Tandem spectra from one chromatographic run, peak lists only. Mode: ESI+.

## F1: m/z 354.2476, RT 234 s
89.105[12], 103.072[54], 125.093[20], 173.082[18], 183.023[15], 203.020[17], 207.174[12], 209.116[19], 233.147[23], 237.106[20], 238.050[12], 279.168[5], 307.194[17], 311.018[16], 326.021[28], 331.203[6], 334.212[25], 337.042[18], 351.788[17], 352.000[20], 352.179[24], 352.213[23], 354.246[100]

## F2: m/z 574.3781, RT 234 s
103.073[60], 120.081[55], 147.105[57], 158.961[46], 177.114[44], 269.064[38], 276.831[32], 282.997[40], 285.004[51], 291.202[61], 299.110[100], 299.140[34], 300.109[52], 313.163[58], 338.837[38], 381.825[29], 392.775[29], 424.234[60], 442.019[38], 443.073[49], 455.295[28], 476.131[46], 476.161[26], 488.306[32], 496.772[30], 514.036[36], 521.146[36], 526.127[46], 531.210[38], 535.093[54], 539.277[36], 553.996[36], 558.262[45], 568.179[29], 569.545[25], 574.380[62]

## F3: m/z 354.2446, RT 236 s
83.020[48], 103.073[52], 104.939[48], 127.113[33], 131.107[41], 139.977[27], 147.989[16], 148.085[11], 152.106[43], 173.116[51], 184.089[52], 195.084[27], 207.103[52], 212.142[37], 214.780[34], 241.087[32], 255.206[34], 264.163[32], 277.073[43], 293.061[24], 294.025[39], 294.960[42], 299.114[53], 311.084[44], 331.207[42], 352.220[76], 354.248[100]

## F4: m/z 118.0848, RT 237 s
92.330[13], 105.584[16], 118.085[100]

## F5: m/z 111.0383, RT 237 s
77.996[42], 88.023[100], 98.939[42], 99.012[69]

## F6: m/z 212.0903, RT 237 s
89.060[29], 97.990[10], 116.002[32], 130.087[53], 133.963[43], 153.061[46], 168.133[29], 169.986[30], 172.854[42], 185.110[63], 194.003[42], 194.094[27], 194.942[49], 195.003[39], 195.120[46], 202.081[42], 212.088[100]

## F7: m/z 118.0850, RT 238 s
82.018[21], 95.454[22], 98.516[20], 99.164[4], 107.515[15], 108.533[19], 118.084[100]

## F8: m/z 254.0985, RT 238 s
109.064[45], 127.167[58], 135.074[38], 135.974[56], 172.045[38], 172.091[100], 179.037[47], 180.079[42], 194.080[39], 216.938[49], 219.135[61], 230.942[47], 236.100[38], 236.892[21], 237.161[50], 254.099[81]

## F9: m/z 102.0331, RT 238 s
79.020[61], 88.022[100], 95.968[15], 97.027[44], 97.077[13]

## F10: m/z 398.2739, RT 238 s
103.075[40], 107.082[31], 114.978[39], 116.057[36], 133.104[36], 140.064[28], 147.103[47], 183.063[30], 190.104[44], 212.090[37], 214.919[25], 219.131[41], 235.179[22], 245.157[55], 248.085[32], 251.204[20], 253.177[24], 267.052[33], 323.213[41], 327.041[28], 328.967[35], 334.027[31], 337.108[42], 340.863[22], 340.929[24], 342.219[31], 358.870[24], 363.286[18], 378.349[9], 379.293[30], 381.188[20], 381.250[25], 396.210[25], 398.272[100]

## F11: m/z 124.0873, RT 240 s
88.927[34], 91.026[53], 124.085[100]

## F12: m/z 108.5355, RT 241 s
87.001[91], 97.038[95], 99.004[100], 103.857[24]

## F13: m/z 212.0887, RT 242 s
98.972[22], 130.086[100], 131.086[20], 133.848[17], 135.116[17], 135.963[14], 151.115[13], 153.128[11], 170.980[15], 171.988[17], 175.150[15], 176.152[17], 183.147[5], 195.122[14], 201.229[8], 205.980[18], 212.089[31]

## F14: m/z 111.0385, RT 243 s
74.975[32], 78.977[25], 87.001[83], 88.022[100], 90.007[42], 96.008[85], 97.027[73], 99.012[38], 100.030[46], 104.962[27], 105.013[36], 109.035[30], 111.035[42]

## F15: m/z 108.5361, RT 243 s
81.937[78], 87.001[76], 88.024[82], 89.961[58], 90.069[43], 96.009[100], 98.016[73]

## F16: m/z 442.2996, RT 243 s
101.058[57], 103.071[40], 143.101[42], 147.107[42], 149.059[56], 167.083[47], 177.114[51], 203.111[29], 204.775[60], 211.061[42], 211.240[40], 218.963[64], 219.098[48], 223.027[44], 227.076[37], 239.134[52], 254.134[50], 265.162[35], 279.175[36], 282.830[31], 284.162[49], 287.813[47], 306.004[53], 321.172[42], 324.093[36], 326.865[43], 331.934[54], 384.928[32], 403.210[43], 414.918[34], 425.226[40], 426.259[31], 430.947[46], 439.841[52], 440.287[37], 442.302[100]

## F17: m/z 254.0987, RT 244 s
111.079[35], 171.139[22], 171.982[33], 172.093[100], 173.095[41], 179.099[37], 194.008[31], 196.093[21], 211.937[17], 212.032[29], 213.015[34], 221.122[28], 237.223[56], 254.097[97]

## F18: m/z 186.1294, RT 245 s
75.026[22], 79.018[7], 125.982[18], 127.092[34], 145.007[34], 145.125[18], 146.115[27], 153.064[32], 163.113[100], 164.018[10], 164.110[19], 165.128[22], 168.009[24], 180.023[30], 181.123[40], 181.142[5], 182.115[9], 183.085[24], 186.132[66]

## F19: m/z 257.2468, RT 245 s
89.056[23], 95.084[31], 97.097[24], 100.095[35], 101.058[23], 121.099[28], 123.113[29], 137.131[47], 149.130[33], 167.134[21], 181.158[31], 182.160[33], 201.141[20], 205.991[24], 212.200[100], 221.932[41], 234.070[31], 239.254[31], 244.995[29]

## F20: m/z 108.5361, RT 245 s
87.001[87], 96.009[88], 98.014[88], 106.034[100]

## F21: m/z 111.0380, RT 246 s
87.003[56], 88.020[78], 88.039[13], 96.005[82], 97.032[66], 99.010[100], 100.011[72], 106.032[76], 109.023[56]

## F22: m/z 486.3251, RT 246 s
89.064[35], 103.073[26], 121.066[24], 123.111[18], 133.088[22], 139.012[19], 147.102[25], 177.105[26], 191.070[21], 191.095[28], 191.119[27], 191.144[23], 195.033[19], 199.122[23], 219.113[18], 221.136[32], 236.125[29], 254.090[18], 254.136[16], 295.158[16], 299.115[30], 304.111[18], 357.215[26], 359.058[17], 360.955[17], 373.066[21], 407.014[17], 411.257[18], 416.182[25], 426.826[16], 427.270[17], 428.291[28], 429.895[15], 452.314[26], 478.241[17], 486.324[100]

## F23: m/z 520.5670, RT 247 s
89.060[54], 102.066[94], 124.076[93], 133.085[72], 134.108[44], 144.079[51], 146.091[46], 155.097[34], 161.028[36], 168.104[41], 171.016[39], 177.110[100], 199.120[59], 210.112[36], 231.075[32], 232.128[47], 243.153[40], 245.001[34], 248.019[36], 255.079[35], 262.166[46], 265.164[47], 276.153[41], 305.152[70], 331.206[55], 337.086[40], 339.708[51], 460.310[38], 464.259[40], 484.255[54], 501.284[32], 503.311[39], 509.319[51], 520.569[38]

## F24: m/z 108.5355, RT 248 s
86.012[26], 95.510[36], 97.028[21], 98.513[100], 108.536[20]

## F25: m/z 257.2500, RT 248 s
89.062[54], 109.060[12], 111.041[42], 141.047[38], 163.080[52], 173.136[44], 174.098[32], 191.056[38], 194.005[41], 199.088[40], 211.963[16], 212.200[96], 218.807[46], 222.024[54], 239.151[100], 240.908[54], 241.034[48]

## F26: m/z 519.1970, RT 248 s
89.060[51], 103.040[51], 109.025[43], 119.079[41], 124.081[51], 133.084[45], 134.090[36], 143.103[37], 146.106[55], 155.105[38], 166.087[46], 177.104[41], 177.124[39], 188.111[33], 193.131[42], 199.129[61], 206.965[49], 213.003[34], 251.125[38], 267.140[39], 273.106[43], 300.899[34], 325.142[35], 356.937[34], 380.878[34], 402.089[38], 430.914[46], 434.988[37], 441.050[53], 444.208[36], 455.228[41], 501.191[39], 507.499[43], 517.205[34], 517.237[36], 519.194[100]

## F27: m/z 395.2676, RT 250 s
82.043[36], 101.058[61], 108.080[47], 118.087[100], 119.090[39], 125.020[14], 177.119[61], 223.148[28], 227.082[41], 238.173[6], 246.020[30], 254.974[28], 257.153[48], 261.127[38], 276.854[45], 284.102[26], 284.182[25], 299.153[34], 309.197[27], 311.112[31], 326.890[57], 331.210[44], 337.871[46], 345.204[39], 349.201[37], 350.030[22], 357.696[26], 373.239[38], 379.312[44], 393.205[42]

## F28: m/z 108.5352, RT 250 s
87.001[72], 90.950[66], 97.029[100], 106.028[95]

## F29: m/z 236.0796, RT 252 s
105.072[21], 111.085[16], 141.037[20], 145.016[23], 147.136[14], 155.071[17], 163.023[10], 166.998[11], 167.036[10], 172.057[37], 175.057[13], 179.008[19], 193.966[13], 199.919[15], 203.063[12], 214.082[16], 217.111[14], 219.098[10], 233.074[15], 236.080[100]

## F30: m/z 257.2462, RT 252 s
97.100[15], 103.068[31], 105.037[41], 111.113[18], 115.862[27], 117.088[27], 145.120[29], 181.150[23], 191.158[5], 212.197[36], 216.751[3], 216.991[10], 234.055[26], 238.084[14], 239.127[29], 239.140[22], 239.144[28], 240.196[33], 242.757[26], 257.243[100]

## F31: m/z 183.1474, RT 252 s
81.069[46], 97.969[100], 125.057[40], 132.966[38], 143.075[38], 149.105[19], 156.137[66], 157.139[30], 158.095[13], 159.968[28], 161.975[64], 162.008[37], 165.087[52], 165.107[45], 178.044[10]

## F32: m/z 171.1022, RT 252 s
91.049[25], 93.069[32], 98.106[38], 107.091[34], 111.043[29], 125.133[36], 130.936[24], 133.981[29], 135.991[50], 148.015[31], 148.974[32], 149.027[40], 149.966[29], 153.061[4], 153.953[32], 160.028[8], 160.061[38], 162.031[46], 171.099[100]

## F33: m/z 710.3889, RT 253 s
133.081[18], 179.080[27], 201.138[15], 205.102[26], 206.100[22], 219.104[29], 233.125[21], 234.137[21], 271.014[33], 278.190[100], 279.193[19], 279.238[20], 280.188[31], 309.110[17], 312.091[19], 368.247[28], 386.044[20], 387.142[26], 425.098[25], 446.755[16], 455.189[17], 467.959[25], 522.149[23], 545.248[20], 551.188[20], 555.021[15], 561.159[22], 590.896[19], 596.277[17], 631.265[19], 641.325[17], 655.361[21], 666.030[19], 666.194[18], 666.882[20], 710.388[23]

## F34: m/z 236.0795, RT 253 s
124.012[21], 145.065[23], 155.067[67], 161.056[23], 163.026[29], 181.038[18], 181.062[33], 183.023[24], 203.023[22], 209.067[21], 211.069[16], 217.952[26], 219.057[22], 220.808[7], 229.079[35], 236.078[100]

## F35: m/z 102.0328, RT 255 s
79.019[77], 79.064[12], 84.958[41], 88.021[97], 97.029[100]

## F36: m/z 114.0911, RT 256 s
100.864[7], 114.090[100]

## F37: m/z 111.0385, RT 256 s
79.016[42], 88.022[100], 91.024[38], 97.033[60], 100.025[50], 104.072[28], 109.040[47], 111.037[55]

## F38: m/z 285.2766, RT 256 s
89.060[11], 97.099[24], 99.081[18], 103.076[16], 151.185[16], 164.141[24], 183.095[16], 201.182[19], 205.210[8], 211.174[18], 222.054[16], 239.186[10], 244.174[12], 265.256[14], 266.076[25], 266.254[17], 267.150[16], 269.175[16], 285.277[100]

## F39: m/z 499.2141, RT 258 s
105.066[23], 133.085[21], 146.091[25], 164.097[21], 203.035[26], 215.127[16], 223.936[17], 243.163[18], 259.165[17], 265.155[27], 265.181[16], 291.109[16], 291.166[22], 316.847[31], 323.149[30], 328.160[27], 333.214[21], 339.196[19], 345.131[15], 358.136[23], 371.904[17], 386.904[20], 400.281[25], 404.832[23], 426.834[17], 437.234[18], 438.828[17], 443.325[29], 450.287[17], 452.002[24], 454.935[16], 456.102[17], 496.728[25], 497.222[23], 497.288[18], 499.211[100]

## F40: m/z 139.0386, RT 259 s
84.955[20], 93.065[16], 95.051[32], 110.059[4], 117.965[11], 120.987[17], 121.029[50], 139.037[100]

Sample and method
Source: Homo sapiens
MS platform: maXis
Material: skin swab, Face
Clinical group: healthy
Time: week 0
Treatment: personal products before study
Method: C18 positive ESI, maXis Q-TOF
Title: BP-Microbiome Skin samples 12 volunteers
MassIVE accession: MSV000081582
